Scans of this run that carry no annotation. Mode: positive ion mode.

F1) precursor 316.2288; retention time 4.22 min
185.1313|312
157.1360|546
132.1039|59
123.1187|41
86.0978|1000

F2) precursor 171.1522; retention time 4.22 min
171.1519|1000
153.0936|105
148.9791|322
130.9685|137
125.0982|433
111.0822|594
111.0458|64
109.0654|39
107.9520|52
107.0872|202
100.1136|42
93.0714|195
89.9411|157
89.0723|831
86.0976|48
83.0868|449
72.0456|896
71.9305|82
69.0711|192
55.0554|435

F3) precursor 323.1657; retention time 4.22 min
182.0841|789
164.0732|1000
136.0780|534
124.0778|362
96.0826|53

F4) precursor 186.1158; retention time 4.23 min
186.1155|319
126.0934|1000
109.0667|127
100.9688|41
83.0868|202
69.0346|74
55.0554|131

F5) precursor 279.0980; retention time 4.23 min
279.0974|1000
219.0605|403
206.1206|78
204.0476|50
201.0498|293
173.0543|42
149.0257|710
125.0615|38
124.0889|44
123.1186|67
121.0297|38
120.0831|110
116.0805|38
115.0774|130
108.0462|39
98.0697|41
97.0663|152
86.0977|40

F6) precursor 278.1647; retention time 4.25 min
262.1423|41
243.1274|53
215.1311|64
169.0876|60
143.0727|117
125.0619|278
123.0823|91
117.0712|46
115.0773|1000
109.0667|102
101.0615|185
97.0664|978
97.0399|40
79.0556|79
69.0710|177
67.0554|51
59.0503|56
57.0346|197
55.0553|131

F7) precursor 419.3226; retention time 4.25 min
149.0259|816
127.1503|51
85.1025|587
71.0867|1000
70.0662|72
60.9324|41
57.0711|482

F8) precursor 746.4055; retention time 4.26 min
528.2745|63
399.2284|96
300.1601|143
229.1220|54
219.1355|41
201.1259|56
187.0745|195
185.1673|45
159.0791|90
141.0681|94
132.1041|56
124.0412|42
102.0566|164
86.0978|1000
84.0458|80
72.0819|224
69.0710|55

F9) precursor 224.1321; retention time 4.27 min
224.1316|1000
165.0572|384
121.0668|219
119.0511|86
113.9654|38
105.0463|30
103.0557|39
95.0505|47
93.0714|734
91.0557|172
79.0554|257
77.0397|30
60.0819|83
58.0663|183

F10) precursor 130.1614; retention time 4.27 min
130.1612|1000
113.9654|66
107.9521|33
89.9413|55
88.1135|519
87.0055|284
86.0982|25
85.0659|30
84.0822|51
84.0456|34
78.0001|58
74.0976|87
74.0249|148
71.9304|40
57.0710|90

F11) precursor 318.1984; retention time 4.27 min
301.1594|572
225.1158|62
223.7975|44
170.0629|242
160.0782|58
159.0943|1000
144.0831|465
142.0672|51
141.0931|54
137.0980|46
132.0828|457
130.0673|234
117.0592|58
101.0614|43
97.0662|50
86.0977|97
74.0248|56

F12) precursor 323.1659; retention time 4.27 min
182.0841|846
164.0732|1000
136.0779|512
124.0777|274
96.0822|47

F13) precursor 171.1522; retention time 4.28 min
171.1519|1000
153.0932|137
148.9787|250
130.9689|248
125.9632|60
125.0981|548
111.0823|823
111.0457|50
107.9522|120
107.0872|224
97.0668|40
95.0511|68
93.0713|323
89.9414|221
89.0723|828
83.0868|598
81.0713|55
72.0455|992
71.9306|46
69.0710|230
55.0554|500

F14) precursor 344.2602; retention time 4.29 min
231.1740|52
213.1631|354
185.1678|457
86.0978|1000
72.0819|492
69.0711|61

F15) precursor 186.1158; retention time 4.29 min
186.1155|306
169.0884|42
126.0934|1000
123.0822|40
109.0664|209
98.0980|43
83.0869|181
81.0711|45
69.0346|81
59.9416|59
55.0553|122

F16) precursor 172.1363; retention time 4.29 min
155.1094|129
148.9794|570
137.0986|52
130.9685|231
125.9635|42
119.0874|56
112.0855|58
111.0826|57
109.1030|1000
108.0904|43
107.9521|131
95.0870|81
90.0759|41
89.9412|283
89.0724|49
83.0869|81
81.0710|100
72.9384|62
72.0454|80
71.9304|77
67.0554|765
59.0503|75
55.0553|119

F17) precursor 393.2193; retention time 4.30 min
289.8659|53
279.1735|57
234.1273|141
228.1382|290
223.7756|45
221.7861|50
200.1425|1000
183.1158|188
169.9359|51
166.0890|95
155.1200|267
141.1044|145
138.0934|120
130.0671|107
120.0826|438
98.0254|71
96.0826|60
91.0552|46
87.0567|82
86.0978|835
70.0299|73
69.0711|73
68.9787|40

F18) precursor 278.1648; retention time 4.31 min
218.1142|46
215.1309|112
213.9255|43
189.1150|56
169.0889|56
143.0725|135
125.0619|375
123.0821|162
115.0772|911
109.0664|94
101.0613|109
97.0664|1000
91.0560|44
85.0299|41
81.0713|66
79.0553|62
73.0660|48
69.0710|122
59.0503|65
57.0347|56
55.0554|101

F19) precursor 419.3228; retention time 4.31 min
149.0256|900
127.1496|115
85.1024|645
75.9104|44
71.0867|1000
57.0710|525

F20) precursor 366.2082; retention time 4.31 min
235.1118|42
207.1163|166
201.1265|331
173.1312|1000
166.0883|159
128.1090|88
120.0827|411
87.0567|181
86.0977|651
60.0455|199

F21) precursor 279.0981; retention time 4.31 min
279.0976|1000
219.0604|439
206.1205|68
201.0495|375
173.0545|41
154.0888|33
149.0257|741
126.0935|63
125.0615|38
123.1186|78
120.0829|35
116.0805|45
115.0772|69
97.0662|119
83.0867|43
81.0710|51
57.0710|51
55.0553|37

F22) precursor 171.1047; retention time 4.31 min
153.0933|100
148.9789|88
135.0825|40
130.9686|48
125.0980|610
111.0821|891
111.0458|53
107.0872|235
93.0713|308
89.0723|954
83.0868|563
83.0504|48
72.0455|1000
71.9307|42
69.0709|254
55.0553|479

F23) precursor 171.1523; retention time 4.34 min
171.1519|974
153.0937|183
148.9797|331
130.9686|169
125.0982|619
111.0823|907
111.0460|66
109.0666|44
107.9521|113
107.0872|258
100.1140|60
93.0714|330
89.9412|177
89.0724|831
83.0869|608
72.9384|43
72.0456|1000
71.9305|66
69.0711|242
55.0554|484

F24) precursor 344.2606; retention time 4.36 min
245.1896|63
213.1636|379
185.1676|572
86.0978|1000
72.0819|729

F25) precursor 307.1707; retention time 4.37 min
307.1710|126
182.0844|248
170.0836|54
164.0733|1000
152.0731|124
138.0936|506
136.0780|561
126.0938|49
124.0779|71

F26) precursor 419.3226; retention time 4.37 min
149.0257|1000
129.0668|51
127.1501|80
85.1026|524
71.0867|982
57.0710|497

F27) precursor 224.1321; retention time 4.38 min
224.1315|1000
200.9754|30
165.0574|360
126.0240|29
121.0669|225
119.0512|94
113.9654|35
105.0468|33
103.0561|36
95.0506|47
93.0714|651
91.0557|191
79.0555|214
60.0820|79
58.0663|152
53.0398|29

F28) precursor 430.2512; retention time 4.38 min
430.2502|692
216.1267|1000
159.0678|433
123.1188|292
115.0410|312
102.0929|138
99.0456|401
87.0454|61
84.0823|195
81.0714|286
72.0819|104

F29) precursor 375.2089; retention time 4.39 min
244.1119|831
216.1167|611
199.0895|93
198.1056|53
187.0897|487
181.0793|60
171.0941|130
170.0628|234
169.0784|205
159.0945|407
158.0869|59
144.0833|105
132.0829|1000
130.0672|122
86.0978|85
85.0410|390

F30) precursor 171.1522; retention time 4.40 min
171.1519|1000
153.0935|174
148.9796|267
130.9683|113
125.0982|528
111.0823|701
107.9522|53
107.0873|223
93.0714|248
89.9412|154
89.0724|939
83.0868|511
72.0456|931
69.0711|235
55.0554|431

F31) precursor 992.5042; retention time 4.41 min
281.9001|69
240.1732|68
211.1484|59
209.2195|63
183.1521|234
169.1006|64
155.0839|238
132.0835|74
127.0886|189
127.0519|56
120.0829|514
101.0725|136
86.0979|86
84.0456|151
72.0819|98
70.0663|1000

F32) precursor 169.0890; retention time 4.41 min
169.0895|89
127.0776|67
123.0825|444
111.0460|193
109.0666|1000
95.0866|49
81.0712|701
79.0554|136
69.0346|42

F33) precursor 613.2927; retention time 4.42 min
533.3367|59
522.3340|61
516.3072|188
498.2944|517
480.2841|603
462.2739|1000
337.2563|329
319.2466|183
241.1617|62
229.1600|61
227.1821|130
227.1472|170
213.1680|116
211.1515|97
209.1352|189
208.0668|186
201.1675|69
199.1510|93
185.1356|162
171.1198|99
161.1354|63
159.1196|103
157.1033|102
145.1037|133
143.0882|51
126.0239|698
120.9777|49
119.0875|144
107.0874|89
105.0718|111
95.0870|79
81.0712|126
67.0554|64
55.0552|54

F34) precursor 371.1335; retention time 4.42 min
291.1749|158
273.1636|50
166.0890|1000
148.0781|199
106.0669|88

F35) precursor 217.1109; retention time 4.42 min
217.1104|1000
199.0994|95
173.0837|986
155.0728|966
152.1724|49
129.0566|172
127.0776|89
113.0614|103
111.0458|985
101.0611|250
89.0611|168
87.0454|64
83.0505|576
55.0553|401

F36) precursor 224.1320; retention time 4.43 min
224.1315|1000
200.9759|31
165.0573|418
121.0667|260
119.0510|84
113.9654|48
103.0558|29
95.0505|33
93.0714|725
91.0556|180
79.0555|221
60.0819|91
58.0663|160

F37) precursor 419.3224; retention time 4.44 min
383.0714|49
249.9118|43
166.0457|43
149.0257|818
127.1500|69
115.0927|41
111.0216|40
85.1026|436
84.0820|48
78.8870|40
71.0867|1000
57.0710|542

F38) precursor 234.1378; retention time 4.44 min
217.1103|1000
199.0994|91
173.0835|458
155.0729|369
129.0567|77
111.0458|384
101.0613|125
89.0611|76
83.0503|122
55.0553|122

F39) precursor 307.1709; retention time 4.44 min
289.1579|59
184.0999|69
182.0843|257
166.0885|73
164.0732|1000
152.0730|140
138.0935|468
136.0779|533
126.0931|43
124.0776|261

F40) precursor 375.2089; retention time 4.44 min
244.1116|766
216.1165|597
199.0900|101
187.0894|433
171.0943|139
170.0630|177
169.0786|159
159.0942|345
158.0860|52
144.0823|59
132.0829|1000
130.0672|110
86.0977|87
85.0410|405

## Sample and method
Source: Mus musculus
Acquired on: Q Exactive
Study: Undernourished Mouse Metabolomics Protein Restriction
